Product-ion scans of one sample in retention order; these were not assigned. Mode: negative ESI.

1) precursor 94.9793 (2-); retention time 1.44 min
94.9793[37]
77.7732[3]
77.7594[2]
77.7396[4]
77.7287[3]
76.9688[100]

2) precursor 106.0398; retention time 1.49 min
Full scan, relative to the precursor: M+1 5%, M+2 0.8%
106.0397[100]
65.0133[21]
64.0180[14]

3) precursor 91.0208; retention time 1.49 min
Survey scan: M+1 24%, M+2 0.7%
91.0213[8]
75.9609[8]
74.9895[100]
59.9660[16]
50.0023[5]

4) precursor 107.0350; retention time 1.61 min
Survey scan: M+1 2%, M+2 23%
107.0350[88]
66.0084[10]
65.0133[100]
64.0052[2]

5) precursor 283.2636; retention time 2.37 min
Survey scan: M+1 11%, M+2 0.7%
283.2637[100]
211.5675[7]
121.5253[4]
121.5035[9]
121.4815[7]
121.4637[7]
121.4528[3]
121.4355[5]
77.7627[4]
77.7570[3]
77.7364[7]
77.7276[3]
77.7225[3]
77.7137[3]

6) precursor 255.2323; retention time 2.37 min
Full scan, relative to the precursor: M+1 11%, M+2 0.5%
255.2324[100]
210.8927[6]
174.8667[2]
142.8412[2]
94.1190[2]

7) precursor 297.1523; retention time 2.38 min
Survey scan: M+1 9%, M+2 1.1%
297.1523[100]
183.0111[41]
119.0489[7]
79.9562[2]

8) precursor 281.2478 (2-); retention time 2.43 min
281.2481[100]
211.6065[6]
121.5300[4]
121.5121[5]
121.5005[6]
121.4817[6]
121.4576[6]
121.4507[3]
121.4342[3]
77.7658[3]
77.7598[7]
77.7377[8]
77.7331[3]
77.7254[4]

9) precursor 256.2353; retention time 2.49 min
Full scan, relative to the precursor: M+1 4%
256.2358[100]
248.7889[1]
247.2360[1]
213.0765[1]
108.0317[1]

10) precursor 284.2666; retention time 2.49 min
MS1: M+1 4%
284.2672[100]
255.0375[1]
231.9130[1]
227.8703[1]

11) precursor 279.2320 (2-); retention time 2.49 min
279.2323[100]
211.3402[4]
211.3150[5]
121.5277[5]
121.5101[6]
121.4994[4]
121.4806[7]
121.4573[9]
121.4347[3]
77.7748[3]
77.7698[3]
77.7604[10]
77.7392[8]
77.7272[5]

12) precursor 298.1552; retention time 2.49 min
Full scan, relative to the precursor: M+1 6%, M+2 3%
298.1556[100]
296.2590[4]
268.2627[1]
248.2881[1]
211.0877[4]
198.0293[1]
184.0143[19]
183.0112[20]
120.0519[3]
119.0485[3]
106.1230[1]
79.9562[3]
71.0632[1]
56.8979[1]

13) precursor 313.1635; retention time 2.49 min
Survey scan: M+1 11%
313.1662[100]
211.0933[6]
199.0241[2]
185.0058[25]
184.0143[6]
183.0104[3]
155.9186[1]
127.1527[1]
119.0489[7]
91.0208[2]
81.9518[3]

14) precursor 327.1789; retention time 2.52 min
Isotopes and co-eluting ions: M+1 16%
327.1832[100]
301.8602[2]
242.9707[2]
210.8955[4]
210.8712[5]
185.0058[25]
184.0145[7]
183.0106[4]
151.1073[2]
119.0491[9]
64.9572[2]

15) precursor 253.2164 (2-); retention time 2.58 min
253.2168[100]
212.1604[4]
121.5319[4]
121.5215[4]
121.5058[12]
121.4948[3]
121.4869[4]
121.4650[10]
121.4429[6]
77.7731[8]
77.7678[4]
77.7586[6]
77.7384[10]
77.7268[7]

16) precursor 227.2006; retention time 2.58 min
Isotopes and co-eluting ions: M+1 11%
227.2010[100]
212.8126[5]
88.0374[2]
54.0001[2]

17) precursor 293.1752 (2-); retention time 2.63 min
293.1751[27]
236.1048[100]
221.1540[85]
220.1465[32]
211.3123[13]
205.1223[14]
193.1589[12]
148.0518[12]
121.5278[10]
121.5062[18]
121.4841[10]
77.7728[10]
77.7617[15]
77.7283[9]

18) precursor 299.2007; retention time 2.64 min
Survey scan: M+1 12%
299.2014[100]
297.2634[4]
269.2686[1]
185.0060[6]
184.0147[2]
119.0491[1]
54.0048[1]

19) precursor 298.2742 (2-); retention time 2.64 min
298.2747[100]
296.2590[36]
210.9062[10]
184.0142[33]
183.0109[29]
121.5268[6]
121.5091[7]
121.4979[6]
121.4795[7]
121.4559[7]
120.0523[7]
77.7704[6]
77.7614[8]
77.7398[6]

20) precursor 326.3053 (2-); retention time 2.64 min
326.3056[100]
324.2905[25]
212.0949[10]
184.0144[63]
183.0109[73]
121.5073[16]
121.4855[11]
121.4579[13]
120.0524[12]
119.0490[20]
79.9561[12]
77.7581[10]
77.7382[14]
77.7248[9]

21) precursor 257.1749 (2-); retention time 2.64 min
257.1747[9]
212.0766[7]
121.5268[10]
121.5025[15]
121.4783[8]
121.4598[16]
121.4409[8]
83.0490[100]
81.0333[23]
77.7688[6]
77.7621[13]
77.7398[10]
77.7305[6]
77.7246[8]

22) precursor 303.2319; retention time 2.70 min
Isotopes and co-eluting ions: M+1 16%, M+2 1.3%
303.2324[100]
211.2335[8]
121.5280[6]
121.5101[9]
121.4996[6]
121.4808[8]
121.4575[8]
121.4349[4]
77.7709[7]
77.7621[10]
77.7409[7]
77.7352[4]
77.7288[6]
77.7242[3]

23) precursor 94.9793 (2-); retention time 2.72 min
94.9793[38]
77.7693[3]
77.7628[2]
77.7572[3]
77.7407[2]
77.7353[3]
77.7261[4]
76.9688[100]

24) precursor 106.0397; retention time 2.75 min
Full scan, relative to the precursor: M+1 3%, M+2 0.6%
106.0398[100]
80.0479[3]
65.0132[23]
64.0181[18]

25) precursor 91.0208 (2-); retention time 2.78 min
93.0001[66]
91.0208[10]
77.7677[4]
77.7576[6]
77.7391[3]
77.7336[3]
77.7263[4]
77.7131[3]
75.9609[9]
74.9895[100]
59.9660[17]
50.0022[5]

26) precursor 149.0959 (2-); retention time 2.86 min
149.0960[100]
133.0646[3]
121.5290[2]
121.5093[4]
121.4994[3]
121.4894[3]
121.4782[4]
121.4637[7]
121.4382[3]
77.7690[3]
77.7584[5]
77.7405[3]
77.7349[3]
77.7269[3]

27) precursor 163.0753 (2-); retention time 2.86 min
163.0754[7]
148.0517[100]
148.0226[2]
147.0440[3]
121.5072[4]
121.4585[3]
121.0504[3]
121.0286[5]
77.7719[2]
77.7605[3]
77.7362[2]

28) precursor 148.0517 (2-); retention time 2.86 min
148.0516[100]
121.5252[12]
121.5034[26]
121.4805[13]
121.4629[18]
121.4520[8]
121.4352[13]
121.0281[18]
77.7723[9]
77.7653[14]
77.7609[13]
77.7401[9]
77.7347[14]
77.7262[12]

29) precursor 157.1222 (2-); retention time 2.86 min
157.1221[100]
130.0396[9]
121.5229[7]
121.4994[12]
121.4861[5]
121.4764[4]
121.4587[14]
121.4400[7]
115.0288[6]
77.7707[9]
77.7588[11]
77.7365[11]
77.7132[4]
65.0133[5]

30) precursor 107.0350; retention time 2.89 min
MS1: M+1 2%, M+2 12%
107.0350[71]
93.4835[3]
77.7782[4]
77.7725[5]
77.7671[8]
77.7580[12]
77.7471[3]
77.7353[13]
77.7219[7]
77.7146[3]
77.7099[2]
66.0085[15]
65.0132[100]
64.7597[2]

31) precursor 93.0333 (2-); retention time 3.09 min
94.9965[2]
93.0333[100]
77.7819[2]
77.7725[4]
77.7666[4]
77.7627[3]
77.7572[3]
77.7353[4]
77.7289[3]
77.7237[3]
77.7164[2]
76.9864[3]
74.9893[2]
65.0384[4]

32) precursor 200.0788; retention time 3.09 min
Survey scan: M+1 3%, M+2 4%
200.0788[100]
195.0439[2]
94.0367[32]
93.0334[33]

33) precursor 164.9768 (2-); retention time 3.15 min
164.9769[42]
130.9889[5]
121.5042[3]
121.4642[3]
78.9578[100]
77.7637[3]
77.7377[2]
62.9628[4]

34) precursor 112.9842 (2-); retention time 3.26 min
112.9843[3]
68.9945[100]

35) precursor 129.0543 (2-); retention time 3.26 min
129.0540[57]
121.5308[67]
121.5130[75]
121.5016[75]
121.4934[50]
121.4827[91]
121.4693[42]
121.4586[96]
121.4201[44]
77.7727[87]
77.7637[100]
77.7416[95]
77.7359[60]
77.7293[70]

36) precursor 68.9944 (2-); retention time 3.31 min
77.7729[1]
77.7645[1]
77.7437[1]
77.7383[1]
77.7270[1]
77.7157[1]
68.9945[100]

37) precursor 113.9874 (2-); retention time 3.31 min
121.5249[11]
121.5071[36]
121.4898[12]
121.4797[9]
121.4680[21]
121.4450[10]
77.7746[20]
77.7658[11]
77.7602[26]
77.7393[27]
77.7287[17]
77.7171[9]
69.9979[79]
68.9945[100]

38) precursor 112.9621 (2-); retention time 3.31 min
121.4650[2]
68.9945[100]

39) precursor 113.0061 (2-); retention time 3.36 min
121.5086[2]
121.4655[2]
77.7612[2]
77.7388[2]
68.9945[100]

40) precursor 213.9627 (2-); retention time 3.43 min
213.9632[100]
150.0006[8]
134.0056[63]
121.5268[8]
121.5064[17]
121.4827[10]
121.4666[11]
121.4391[9]
77.7708[9]
77.7597[11]
77.7400[12]
77.7259[9]
77.7170[5]
57.9745[16]

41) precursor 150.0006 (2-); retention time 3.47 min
150.0007[100]
122.0053[1]
121.5318[1]
121.5230[1]
121.5070[3]
121.4803[2]
121.4601[3]
121.4391[2]
77.7737[1]
77.7602[3]
77.7416[1]
77.7357[2]
77.7253[2]
77.7146[1]

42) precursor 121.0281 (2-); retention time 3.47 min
121.0282[100]
108.0204[4]
105.2297[2]
93.4810[2]
93.0330[4]
92.0255[4]
91.0179[3]
77.7740[3]
77.7686[3]
77.7607[8]
77.7413[4]
77.7358[4]
77.7300[2]
77.7252[3]

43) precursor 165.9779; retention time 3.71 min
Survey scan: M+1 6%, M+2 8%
165.9780[100]
134.0058[21]
102.0336[2]
79.9561[5]
63.9435[1]
57.9744[12]

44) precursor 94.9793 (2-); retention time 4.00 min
94.9793[35]
77.7607[3]
77.7427[3]
77.7293[3]
76.9688[100]

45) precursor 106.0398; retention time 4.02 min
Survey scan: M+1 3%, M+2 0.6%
106.0397[100]
65.0133[17]
64.0180[15]

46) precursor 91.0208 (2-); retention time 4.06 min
93.0000[73]
91.0208[10]
77.7846[2]
77.7735[5]
77.7671[2]
77.7625[7]
77.7373[5]
77.7291[5]
77.7155[2]
75.9611[9]
74.9895[100]
59.9660[16]
50.0023[3]

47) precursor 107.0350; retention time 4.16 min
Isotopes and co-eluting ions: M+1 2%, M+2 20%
107.0351[79]
77.7744[8]
77.7669[2]
77.7627[10]
77.7403[10]
77.7316[5]
77.7265[4]
77.7169[3]
66.0084[10]
65.0133[100]

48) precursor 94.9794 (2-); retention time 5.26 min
94.9793[33]
77.7618[4]
77.7396[4]
76.9688[100]

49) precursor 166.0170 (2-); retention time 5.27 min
166.0169[100]
121.5158[1]
121.5057[3]
121.4883[3]
121.4639[4]
121.4425[2]
80.9640[2]
79.9561[59]
77.7722[2]
77.7635[4]
77.7423[1]
77.7370[2]
77.7306[1]
77.7256[1]

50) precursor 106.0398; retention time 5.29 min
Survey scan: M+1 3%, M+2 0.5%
106.0397[100]
65.0133[22]
64.0180[21]

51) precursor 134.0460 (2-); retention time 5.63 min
134.0460[100]
121.5284[4]
121.5123[4]
121.5016[5]
121.4853[5]
121.4625[9]
121.4417[5]
107.0350[32]
92.0242[10]
77.7746[3]
77.7613[8]
77.7412[5]
77.7359[4]
77.7298[3]

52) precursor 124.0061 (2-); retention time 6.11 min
124.0061[44]
121.5321[4]
121.5055[5]
121.4897[6]
121.4683[9]
121.4464[3]
80.9639[4]
79.9561[100]
77.7757[5]
77.7705[4]
77.7621[6]
77.7430[5]
77.7374[4]
77.7269[3]

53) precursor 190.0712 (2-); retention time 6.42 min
190.0713[16]
146.0446[100]
121.5329[10]
121.5208[7]
121.5102[17]
121.4882[11]
121.4700[19]
121.4449[7]
102.0547[32]
77.7757[12]
77.7645[15]
77.7445[16]
77.7306[10]
74.0237[7]

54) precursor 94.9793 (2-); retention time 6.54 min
94.9794[35]
77.7436[2]
76.9688[100]

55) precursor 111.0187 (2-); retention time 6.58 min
121.5375[26]
121.5190[38]
121.5083[21]
121.4992[20]
121.4891[32]
121.4754[35]
121.4639[25]
121.4517[22]
111.0186[100]
77.7785[34]
77.7689[34]
77.7467[26]
77.7410[24]
77.7344[25]

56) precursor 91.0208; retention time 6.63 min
91.0207[12]
77.7786[5]
77.7682[8]
77.7628[4]
77.7591[4]
77.7520[3]
77.7433[9]
77.7348[2]
77.7305[4]
77.7263[3]
77.7216[2]
75.9611[5]
74.9895[100]
59.9660[11]

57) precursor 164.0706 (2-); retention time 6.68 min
164.0706[68]
147.0439[100]
121.5325[5]
121.5169[8]
121.5059[5]
121.4898[10]
121.4681[12]
121.4462[6]
120.0442[5]
77.7784[4]
77.7654[11]
77.7452[4]
77.7400[5]
72.0078[23]

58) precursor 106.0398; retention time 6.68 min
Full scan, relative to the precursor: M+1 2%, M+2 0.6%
106.0397[100]
65.0133[17]
64.0180[8]

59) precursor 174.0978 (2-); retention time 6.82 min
174.0980[73]
156.0742[100]
155.9457[6]
121.5369[5]
121.5129[10]
121.4891[5]
121.4717[11]
121.4527[3]
77.7767[4]
77.7698[4]
77.7644[5]
77.7428[8]
77.7338[5]
75.0116[23]

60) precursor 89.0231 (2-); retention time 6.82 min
99.1892[5]
89.0232[100]
77.7818[11]
77.7769[13]
77.7739[10]
77.7700[10]
77.7648[17]
77.7623[6]
77.7482[8]
77.7432[24]
77.7340[12]
77.7193[7]
77.7094[5]
55.8212[5]

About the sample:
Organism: Homo sapiens
MS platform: Thermo Q Exactive HF hybrid Orbitrap
Material: cultured PDAC cells
Treatment: vehicle (PBS)
Sample: chromatography: HILIC; WatersTM CSH-C18 (2.1 x100 mm, 1.7 μm)
Title: Targeting Pancreatic Cancer Metabolic Dependencies through Glutamine Antagonism (Lipidomics-human)
